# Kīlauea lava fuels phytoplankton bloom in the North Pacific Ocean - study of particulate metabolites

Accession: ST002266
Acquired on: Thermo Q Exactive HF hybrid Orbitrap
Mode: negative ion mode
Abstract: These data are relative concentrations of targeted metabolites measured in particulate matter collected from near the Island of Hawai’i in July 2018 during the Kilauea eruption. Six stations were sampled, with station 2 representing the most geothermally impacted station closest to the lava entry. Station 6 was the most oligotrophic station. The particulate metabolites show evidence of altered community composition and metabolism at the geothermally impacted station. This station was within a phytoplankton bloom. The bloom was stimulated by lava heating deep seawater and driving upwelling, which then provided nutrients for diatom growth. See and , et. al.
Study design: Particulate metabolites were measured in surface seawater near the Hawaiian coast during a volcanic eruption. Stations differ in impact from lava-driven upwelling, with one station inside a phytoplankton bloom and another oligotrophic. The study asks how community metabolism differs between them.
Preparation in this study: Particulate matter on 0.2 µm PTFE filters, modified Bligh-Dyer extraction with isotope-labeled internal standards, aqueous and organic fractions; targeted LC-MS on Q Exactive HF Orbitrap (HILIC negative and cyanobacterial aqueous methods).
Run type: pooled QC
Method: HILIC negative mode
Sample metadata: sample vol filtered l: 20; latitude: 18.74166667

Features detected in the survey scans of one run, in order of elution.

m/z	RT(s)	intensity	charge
109.040	754	1.6e5	-
103.039	754	1.1e5	-
71.013	754	7.5e4	-
115.003	754	7.0e4	-
60.967	755	3.1e5	-
429.126	755	2.4e5	-
110.984	755	1.9e5	-
137.940	756	9.4e4	-
89.023	756	8.6e4	-
87.008	756	7.6e4	-
199.170	756	7.0e4	-
227.750	757	1.1e5	-
61.010	757	8.1e4	-
84.008	758	1.1e5	-
111.019	758	7.4e4	-
214.934	758	6.4e4	-
132.056	759	2.4e5	-
131.034	759	1.8e5	-
120.056	759	1.3e5	-
103.998	759	8.7e4	-
60.979	759	7.9e4	-
61.027	760	1.8e5	-
61.002	761	3.3e5	-
237.062	762	1.2e5	-
279.890	762	5.7e4	-
117.928	763	2.8e5	-
99.925	763	2.4e5	-
267.073	763	1.4e5	-
133.017	763	1.1e5	-
107.049	763	7.6e4	-
188.954	763	8.5e4	-
151.039	763	7.1e4	-
114.935	764	3.1e5	-
176.817	764	7.8e4	-
240.871	764	7.0e4	-
93.033	766	3.4e5	-
61.027	766	1.9e5	-
61.009	767	1.0e5	-
92.049	767	1.0e5	-
208.934	767	6.0e4	-
